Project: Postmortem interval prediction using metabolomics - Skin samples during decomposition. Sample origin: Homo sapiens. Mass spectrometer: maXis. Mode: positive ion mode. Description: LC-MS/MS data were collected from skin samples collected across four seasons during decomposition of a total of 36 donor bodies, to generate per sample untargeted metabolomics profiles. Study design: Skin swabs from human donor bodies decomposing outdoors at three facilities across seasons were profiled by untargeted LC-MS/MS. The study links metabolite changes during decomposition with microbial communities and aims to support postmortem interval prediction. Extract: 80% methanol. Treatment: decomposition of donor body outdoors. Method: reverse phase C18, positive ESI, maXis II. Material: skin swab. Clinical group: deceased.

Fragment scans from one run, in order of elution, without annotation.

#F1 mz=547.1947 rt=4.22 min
m/z  I
545.2714  39
537.8066  29
391.1675  29
356.1912  30
349.1683  30
339.1228  74
338.0985  119
337.1015  1000
309.1979  42
307.1412  30
296.1487  43
295.0424  29
289.1071  35
265.1457  32
261.1053  112
234.0804  44
233.0796  185
223.1288  31
221.0871  29
217.0438  28
173.0973  30
133.0850  33

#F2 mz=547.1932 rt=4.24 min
m/z  I
533.2864  32
515.1620  34
448.1332  34
363.0688  34
340.1154  31
339.1159  66
338.1168  186
338.0927  229
337.1059  1000
336.1833  44
335.1699  33
315.1273  41
307.1843  37
307.1485  50
267.1472  55
263.1015  34
262.1490  34
261.1075  135
253.1456  40
233.1398  31
233.0813  169
134.1014  35

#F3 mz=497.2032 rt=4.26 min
m/z  I
497.1976  415
437.1742  50
437.1172  46
409.0352  23
378.1683  43
377.1661  51
317.1339  43
262.1132  74
261.1090  1000
261.0500  32
260.1041  34
259.0939  239
254.1626  29
252.1413  26
235.1443  24
235.1101  31
223.0940  27
197.0554  23
175.1128  98
169.0762  22
163.1146  32
95.0477  25

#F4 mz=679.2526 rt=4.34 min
m/z  I
645.3459  21
471.1909  104
467.2884  32
441.1352  22
366.1340  108
365.1921  40
365.1346  1000
365.0466  54
363.1767  30
338.1080  57
338.0749  26
337.1051  367
325.2087  23
319.0994  37
273.1185  27
263.0714  28
247.1288  20
243.1039  25
228.0931  21
193.1199  23
179.1076  26
95.0514  25

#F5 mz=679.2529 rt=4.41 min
m/z  I
676.3080  29
437.1859  30
367.2120  30
367.1311  43
366.1352  400
365.1306  1000
365.0057  54
363.1963  52
353.2690  32
353.2223  52
352.2231  33
351.2140  75
351.1590  37
338.1082  115
338.0629  56
337.2019  68
337.1045  877
337.0319  39
335.1877  45
335.1626  67
213.0479  29
197.1056  30

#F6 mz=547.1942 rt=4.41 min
m/z  I
545.3405  29
545.2678  40
545.2452  54
432.3117  27
432.1847  22
375.1848  29
339.1835  24
338.1019  175
337.1036  1000
337.0143  37
335.1796  24
323.1368  29
314.2047  22
307.1447  29
267.1548  23
261.1047  52
247.1402  26
234.0812  60
233.0787  216
171.0924  29
163.0743  22
143.1024  27

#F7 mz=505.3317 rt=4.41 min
m/z  I
503.2584  379
469.2666  392
417.2323  438
351.1939  588
337.2161  588
323.1900  477
317.1972  503
281.1326  425
267.1389  817
262.1839  405
261.1068  1000
244.0819  399
233.0819  444
227.1066  523
212.1167  516
211.1070  556
207.0399  373
184.1070  399
181.0767  379
148.0529  464
97.0647  386
91.0473  399

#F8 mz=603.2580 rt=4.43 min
m/z  I
601.3076  76
407.0535  56
401.1923  55
397.2194  67
367.2174  53
367.1468  54
366.1612  82
366.1350  208
366.0720  104
365.1381  1000
365.0444  79
364.6949  57
363.1888  77
344.0871  59
337.1159  126
293.1662  51
288.1570  52
285.0922  76
261.1126  368
227.1401  49
143.1105  47
109.1059  47

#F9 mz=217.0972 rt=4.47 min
m/z  I
217.0971  1000
215.0065  91
202.1147  32
199.0646  67
198.1574  86
197.0140  171
196.9551  58
193.0852  128
180.0041  88
179.0007  74
177.0927  32
159.1020  81
154.9875  67
125.0984  69
105.0345  174
99.9175  88

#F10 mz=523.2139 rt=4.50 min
m/z  I
523.2134  1000
521.3217  187
521.2794  290
520.3450  187
520.3116  226
489.2263  169
464.1964  121
463.1977  292
403.1717  209
365.1247  121
365.0815  142
328.1776  126
283.1540  166
283.1228  119
263.0816  111
261.0981  154
233.0928  116
229.0655  109
181.0953  128
157.1023  150
117.0666  117
95.0481  123

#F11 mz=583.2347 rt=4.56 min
m/z  I
583.2307  1000
581.3647  115
581.2466  57
580.3693  136
580.3438  94
580.2859  88
567.3253  54
523.2098  201
463.1956  219
403.1802  56
392.2083  55
361.1567  55
349.2060  57
347.1686  91
343.1620  125
337.1035  136
268.1568  181
267.1555  149
201.0894  70
184.1239  63
148.1147  62
143.0450  55

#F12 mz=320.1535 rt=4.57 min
m/z  I
320.1511  560
318.1770  397
285.0671  283
277.1729  294
264.0669  332
261.1588  315
235.1717  424
221.1474  277
212.1568  255
202.1335  299
199.1561  343
197.1024  353
177.0989  272
167.1158  299
166.0820  1000
155.1067  294
141.1295  288
141.0950  337
139.1158  337
127.1112  288
120.0793  315
107.0408  397

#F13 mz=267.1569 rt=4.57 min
m/z  I
267.1568  1000
256.0763  97
251.2035  173
251.1716  136
249.1858  136
249.1022  83
248.1495  107
226.0829  98
213.0579  98
209.0944  119
184.0709  86
173.1434  78
173.1263  114
163.1480  81
161.0111  107
153.1292  111
153.0850  79
143.1101  71
139.0799  92
133.1032  116
105.0363  92
93.0573  117

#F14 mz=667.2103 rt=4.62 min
m/z  I
549.2217  29
432.2193  36
355.0972  36
354.2325  36
354.1087  252
354.0538  30
353.0974  1000
349.1805  44
346.1860  29
339.2001  39
339.1227  38
338.1087  198
337.1940  47
337.1049  614
335.2209  57
335.1815  30
261.0907  30
261.0637  32
235.0975  29
185.1356  29
177.0549  34
172.0856  31

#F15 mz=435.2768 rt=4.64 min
m/z  I
433.2776  889
433.2486  1000
417.2404  313
417.1807  260
415.2185  191
339.1044  225
315.0175  214
301.2000  279
263.0187  195
261.0840  214
260.0202  191
249.1505  229
248.1749  214
245.1292  240
245.0854  198
233.0818  347
227.1588  229
226.9935  198
219.0722  198
215.0273  191
192.0163  198
177.1714  229

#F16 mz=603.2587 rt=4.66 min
m/z  I
601.3638  63
588.2275  53
567.1647  56
507.2506  48
445.1019  53
429.2107  54
397.1921  49
366.1497  110
366.1232  103
365.1347  1000
365.0302  56
338.2253  46
337.1023  203
333.1777  59
289.1390  52
263.0866  64
261.1123  226
261.0763  88
250.1591  63
179.1458  48
163.1166  61
141.0933  48

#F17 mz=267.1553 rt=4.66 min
m/z  I
267.1573  1000
265.1319  64
263.0603  36
258.1137  64
251.8210  41
251.1990  53
249.1498  86
249.1188  80
248.1431  40
248.1154  81
245.0604  47
209.1908  58
204.1431  62
191.1142  77
191.0602  42
175.1455  51
170.0967  46
165.0526  51
163.1502  73
160.1152  78
136.0758  95
101.0653  72

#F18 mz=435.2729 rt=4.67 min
m/z  I
435.2716  1000
433.2379  201
433.1728  87
433.1458  128
433.0773  120
420.1112  93
417.2387  122
415.2640  80
399.2170  111
335.1796  124
293.1437  73
284.2815  96
277.1403  80
247.1378  80
245.1184  73
231.1365  102
229.1399  76
227.1277  99
223.0894  80
215.1236  92
207.0963  104
137.0988  96

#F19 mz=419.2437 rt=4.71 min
m/z  I
419.2405  1000
417.2878  62
417.2104  99
401.2443  60
376.0455  84
364.2628  70
254.0813  64
245.1436  56
233.0835  87
227.1309  60
225.1395  60
223.1820  54
223.1628  72
213.0582  70
209.0805  79
185.1391  73
174.1242  69
163.0774  73
155.0263  95
109.1056  117
109.0903  70
97.0674  70

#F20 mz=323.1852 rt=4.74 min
m/z  I
321.1571  823
306.2024  1000
289.2238  363
289.1741  581
287.9935  363
262.1090  331
260.1714  387
255.1012  363
237.1525  371
220.1432  436
209.1289  799
203.1166  581
197.0621  395
197.0145  516
193.0559  428
179.0980  500
159.0880  419
153.0633  476
149.0602  379
139.1168  540
123.0812  669
114.8945  403

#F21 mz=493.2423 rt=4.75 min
m/z  I
493.2437  1000
491.2912  92
491.2557  107
477.3000  47
337.1018  105
283.1487  53
279.0731  40
277.1763  47
269.0840  42
267.1188  51
261.1051  45
249.0839  47
247.1327  45
234.0511  38
229.0742  45
221.1084  42
217.1533  39
201.1398  43
193.1286  51
131.0876  49
109.1073  45
99.0462  40

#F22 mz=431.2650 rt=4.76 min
m/z  I
431.2599  360
429.3161  254
415.2520  201
414.2502  195
413.2420  1000
413.0801  218
412.2448  241
339.1473  198
315.0720  238
269.1465  185
246.1117  201
245.1378  621
243.1600  489
235.1396  188
227.1314  723
227.0587  188
225.1494  182
223.0983  188
219.0738  182
209.0990  182
189.1181  228
133.1025  198

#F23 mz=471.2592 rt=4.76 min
m/z  I
469.2545  70
469.1874  119
469.1527  70
456.2650  70
454.2354  77
453.2538  351
348.1873  71
283.1672  119
277.1480  72
262.1149  115
261.1109  1000
261.0732  148
245.1414  285
234.1520  80
233.0835  377
228.1300  111
227.1184  528
181.1238  101
171.0986  78
153.0385  77
146.1041  80
125.0589  77

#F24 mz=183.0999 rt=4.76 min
m/z  I
177.9562  271
165.0914  395
159.9754  1000
156.9574  357
146.9510  520
137.0947  814
132.9687  256
129.0912  535
125.0588  388
123.1089  287
100.0637  140

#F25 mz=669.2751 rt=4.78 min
m/z  I
667.3576  234
667.3135  375
611.2504  264
610.2521  612
609.2507  994
609.1417  314
551.2283  292
550.2137  354
549.2216  717
489.2065  523
429.1796  372
353.2096  246
337.1066  467
288.1790  388
287.1635  280
267.1743  228
249.1085  280
243.1680  261
228.1481  231
227.1441  1000
183.1007  311
169.0989  492

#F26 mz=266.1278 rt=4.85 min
m/z  I
266.1261  420
260.9463  568
249.9477  222
249.1845  407
249.1497  469
249.0629  296
229.1415  605
209.1800  987
193.1499  605
191.0778  580
177.1749  679
175.0010  1000
174.0899  469
173.0814  987
163.0784  840
152.0789  654
111.9882  222
89.0224  457

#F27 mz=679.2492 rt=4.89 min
m/z  I
677.3049  31
488.2500  21
485.0559  21
383.1460  25
367.1193  28
366.1385  185
366.0952  51
365.1371  1000
349.1866  24
339.2014  25
338.2033  35
338.1047  74
337.1010  477
335.2170  21
294.1639  21
250.0953  26
177.0044  22

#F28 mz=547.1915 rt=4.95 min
m/z  I
545.4183  32
545.3374  71
545.2695  32
544.3232  62
529.3021  42
389.1671  31
357.2222  42
339.1104  46
338.1101  152
337.1012  1000
337.0412  49
337.0021  32
335.1948  46
335.0911  75
311.1654  32
307.1510  34
291.1718  31
286.0909  31
249.1057  32
233.0768  90
217.1363  34
197.0742  38

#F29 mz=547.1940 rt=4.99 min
m/z  I
545.3453  91
491.3081  37
459.2070  39
387.2140  37
361.2005  31
339.1074  33
338.1070  202
338.0516  35
337.7534  29
337.1046  1000
335.2296  34
327.1646  28
308.0935  53
269.1866  31
261.1147  31
261.0919  30
234.0741  35
233.0804  140
227.1303  40
181.0905  30
165.0872  39
111.0839  37

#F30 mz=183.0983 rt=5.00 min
m/z  I
167.1079  487
165.0944  403
164.1264  361
159.9734  1000
140.9058  420
125.0615  370
123.0791  429
113.0956  370
85.1016  277

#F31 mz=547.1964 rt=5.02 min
m/z  I
545.3450  87
529.3491  78
527.3519  62
509.2922  60
387.2361  76
371.2383  48
360.2525  56
339.2501  44
338.1043  157
337.1049  1000
319.1949  54
315.2182  42
312.1506  43
308.0896  53
307.0906  208
293.1659  42
261.1192  108
233.0803  204
217.1396  83
212.1295  51
189.1153  51
173.0888  45

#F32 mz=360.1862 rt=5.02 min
m/z  I
343.2264  67
343.1159  61
341.1982  68
281.1364  85
263.2011  63
242.0982  87
238.1190  93
233.1164  72
214.1753  81
211.0836  77
187.1397  75
171.1034  72
164.0780  65
163.0726  1000
163.0304  126
147.0483  60
143.0728  65
139.1177  80
136.0800  62
135.0774  90
105.0307  142
97.0667  75

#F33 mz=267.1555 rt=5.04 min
m/z  I
267.1533  1000
265.1394  122
256.1587  122
250.8562  104
250.2936  78
249.1511  92
249.1205  78
233.0721  116
207.1397  200
191.1436  76
167.1823  130
165.1329  62
147.1182  122
137.1062  112
105.0302  96

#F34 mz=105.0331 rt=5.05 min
m/z  I
105.0686  110
105.0334  1000

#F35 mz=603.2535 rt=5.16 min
m/z  I
601.3888  103
601.2729  67
441.2736  64
401.2216  114
395.2350  68
366.1441  150
365.1314  1000
357.2320  78
355.1922  68
342.2000  72
339.1953  72
337.1066  198
301.1316  63
287.1711  79
261.1110  413
245.1398  104
227.1259  63
189.1155  85
189.0866  63
147.1247  70
109.0548  69
105.0318  71

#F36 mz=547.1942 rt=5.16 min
m/z  I
545.3588  79
545.3336  72
545.2646  96
447.1169  34
431.2677  38
385.2482  38
373.2446  35
357.1384  39
342.1452  51
338.1121  213
338.0368  66
337.1047  1000
335.2177  32
335.1697  35
323.1834  45
233.0766  210
227.1252  31
215.1419  30
200.0184  35
177.0964  30
171.1060  34
129.0890  30

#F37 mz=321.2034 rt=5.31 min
m/z  I
319.3017  1000
319.1966  293
319.1566  360
301.3074  439
289.0831  329
283.2958  195
269.1488  567
266.2564  226
255.0913  171
247.1588  354
231.0578  232
217.1492  317
215.0282  311
203.0984  317
199.1194  244
191.0946  415
179.0670  323
166.8239  110
151.1090  537
105.0706  287

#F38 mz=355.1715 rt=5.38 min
m/z  I
353.2141  207
353.0978  157
321.2247  191
297.0883  211
285.1304  251
285.1044  278
281.0817  161
274.2020  167
261.0933  171
244.1843  161
233.1088  164
212.1768  151
195.1279  181
191.0714  298
159.0929  187
149.0604  1000
149.0297  151
143.1042  214
113.0571  508
105.0302  207
103.0792  204
95.0859  157

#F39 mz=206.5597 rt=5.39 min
m/z  I
204.0530  379
196.9830  94
180.0026  162
178.9943  97
160.9952  343
151.0745  113
105.0317  1000
104.9966  168
95.0865  165

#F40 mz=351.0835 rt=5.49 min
m/z  I
349.1809  587
349.1491  298
335.2595  284
333.2004  303
332.6631  216
315.1999  321
313.0397  188
309.1950  239
271.1469  239
262.2081  229
261.2116  523
261.1066  243
253.1421  262
248.1368  280
208.0540  216
206.1193  179
205.1231  188
196.0990  257
150.0056  362
149.0561  1000
149.0247  234
105.0314  381

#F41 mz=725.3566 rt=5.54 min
m/z  I
709.4412  32
647.3167  33
461.3523  35
419.2234  26
415.2719  24
413.2348  70
413.1988  27
412.2409  199
411.2368  1000
410.2065  27
397.1828  26
395.2233  32
366.1309  42
338.0959  32
337.1050  235
336.9766  26
335.2395  37
305.1799  25
283.1535  23
249.2196  24
227.1308  39
205.0859  26

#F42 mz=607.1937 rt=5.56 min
m/z  I
605.3684  85
605.2799  94
587.3817  49
575.3359  81
551.3640  64
371.2512  68
366.1536  49
339.2584  77
338.2167  54
338.1092  267
337.2377  261
337.1028  1000
319.0374  55
313.1712  66
293.1977  138
291.2014  83
269.0502  57
267.1589  54
233.0662  49
228.1355  75
165.0832  53
95.0862  51

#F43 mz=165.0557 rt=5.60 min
m/z  I
165.0593  1000
121.0266  148
120.9825  122
106.0300  97

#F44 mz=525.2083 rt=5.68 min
m/z  I
525.2045  1000
523.3240  174
469.3186  74
409.1637  109
403.1758  127
376.2114  76
295.2077  99
295.1642  89
293.1828  107
279.2000  90
273.1529  81
261.1689  72
261.1065  171
254.1344  81
253.1390  273
253.1028  120
245.9194  86
221.1535  72
209.1050  74
185.0918  89
163.0825  85
133.0970  71

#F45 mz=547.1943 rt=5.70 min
m/z  I
545.3666  163
545.3107  123
396.2529  35
377.0264  22
363.2148  23
359.2121  30
350.2443  24
339.1186  31
338.1137  252
337.1026  1000
337.0195  65
325.1899  26
296.1700  28
277.0894  31
235.0897  22
234.0826  28
233.0813  143
192.1100  25
191.0970  25
149.0646  32
124.0788  31
81.0716  26

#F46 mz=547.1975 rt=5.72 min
m/z  I
545.3649  81
545.3378  53
505.3550  21
339.1028  28
338.1126  202
337.2439  33
337.1046  1000
337.0496  53
332.1649  27
328.9974  21
256.2197  22
256.1980  21
255.2349  29
249.1407  20
233.0815  237
231.0562  21
177.1608  22
171.1035  21
114.0988  24

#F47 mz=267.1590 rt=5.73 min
m/z  I
251.2045  563
248.2529  515
233.1915  611
223.2107  466
207.1776  272
205.1512  184
193.1605  417
189.0452  447
179.0092  573
161.0968  563
155.1141  1000
154.9966  320
123.9577  175
109.0863  427
85.0634  534

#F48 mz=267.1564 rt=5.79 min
m/z  I
267.1553  1000
251.1909  67
250.1434  67
249.1095  94
239.1611  62
233.1793  85
231.2167  78
227.2014  85
179.1434  75
171.0358  83
165.1223  78
155.0454  86
141.1709  112
135.1197  94
125.0604  88
121.0875  105
109.0896  96
98.9806  64
97.0637  105
93.0655  102
86.1043  105
81.0663  81

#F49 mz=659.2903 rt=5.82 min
m/z  I
347.1915  38
346.1834  150
345.1807  1000
337.1038  174
289.1169  52

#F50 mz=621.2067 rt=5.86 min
m/z  I
619.3837  38
619.3318  82
603.3519  32
452.2168  40
393.0896  28
377.1436  28
365.9586  32
365.1398  31
347.1544  36
339.1192  70
338.1130  146
338.0734  72
337.1005  1000
337.0158  80
323.1476  38
307.2187  77
307.1803  37
291.1631  28
277.2138  27
168.9774  29
125.0942  33
89.0642  37

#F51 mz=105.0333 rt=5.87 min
m/z  I
105.0340  1000
89.1255  53

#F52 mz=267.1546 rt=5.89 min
m/z  I
267.1559  1000
251.0898  41
250.2107  22
249.2267  39
249.1844  56
249.1339  55
248.2297  51
232.2161  24
231.2081  106
229.0592  73
214.9894  48
205.2017  61
205.1102  42
193.1160  80
156.9693  60
153.1101  46
139.1132  105
133.1058  66
119.0903  60
117.9457  21
111.1119  44
97.0931  68

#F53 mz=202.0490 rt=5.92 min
m/z  I
202.0496  1000
186.8309  48
165.0913  184
99.0780  160
88.0553  51

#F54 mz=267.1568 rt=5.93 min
m/z  I
265.2450  659
265.1475  780
251.1246  488
250.2204  707
250.1818  1000
249.1396  768
243.0994  317
209.1042  439
193.1586  659

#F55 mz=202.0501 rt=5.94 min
m/z  I
202.0490  1000
182.1119  262
163.0310  198
109.0974  116

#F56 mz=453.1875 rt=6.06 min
m/z  I
453.1924  1000
451.2899  198
435.3097  105
433.2336  68
417.2904  68
417.2314  85
411.1724  63
363.2353  68
363.1587  71
303.0595  77
295.2198  88
295.0349  125
291.2205  73
273.1633  77
253.1114  68
245.0912  71
205.1937  71
185.1204  82
160.0835  110
151.0860  68
106.9271  125
97.1039  71

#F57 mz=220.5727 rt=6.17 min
m/z  I
215.0251  164
215.0012  65
200.9930  63
197.0200  45
177.0987  88
164.0776  68
163.0768  1000
105.1333  48
105.0330  277
105.0118  150

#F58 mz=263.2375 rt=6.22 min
m/z  I
263.2338  1000
261.1111  59
259.1096  84
246.2393  47
245.2301  326
175.1549  86
165.1621  332
165.1254  76
162.1257  58
151.1102  59
149.1376  123
147.1037  49
141.1267  84
137.1331  76
135.1141  50
121.0932  82
109.0636  61
105.0693  50
97.0637  59
95.0793  138
95.0373  62
91.0551  74

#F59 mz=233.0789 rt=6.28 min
m/z  I
233.0794  1000
197.0255  39
178.9983  11
177.1037  47

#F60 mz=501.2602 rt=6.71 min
m/z  I
501.2580  1000
446.2096  22
445.1945  126
445.1123  15
443.3539  15
428.1946  17
427.1802  36
427.1404  14
401.1980  25
399.2093  19
399.1694  19
372.1251  18
371.1295  45
345.1457  16
345.1002  13
343.1219  13
319.1353  19
261.1126  14
243.1669  14
215.0448  120
215.0150  14
175.0709  14

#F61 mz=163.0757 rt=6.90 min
m/z  I
163.0778  1000
105.4120  39
105.1696  14
105.0329  363
91.2830  24

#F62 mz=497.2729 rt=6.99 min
m/z  I
497.2758  1000
495.3940  71
495.3465  155
495.1945  78
479.3965  86
457.3308  60
448.3551  79
395.2386  66
367.1155  71
345.2538  65
322.1940  66
303.1783  71
284.2112  60
283.1888  123
273.1375  94
270.1483  62
265.0462  92
261.1116  131
227.0556  61
221.1199  61
163.0734  76
138.1351  82

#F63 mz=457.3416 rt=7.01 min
m/z  I
457.3458  1000
455.3519  32
455.2794  30
441.3749  34
437.2775  33
429.3297  28
428.2808  27
401.1519  34
401.1060  29
342.2334  27
339.2610  44
319.2239  46
273.1970  40
253.0356  28
183.1219  35
181.0441  40
180.1028  38
179.0786  30
177.1363  30
159.0940  27
150.0773  38
93.0728  28
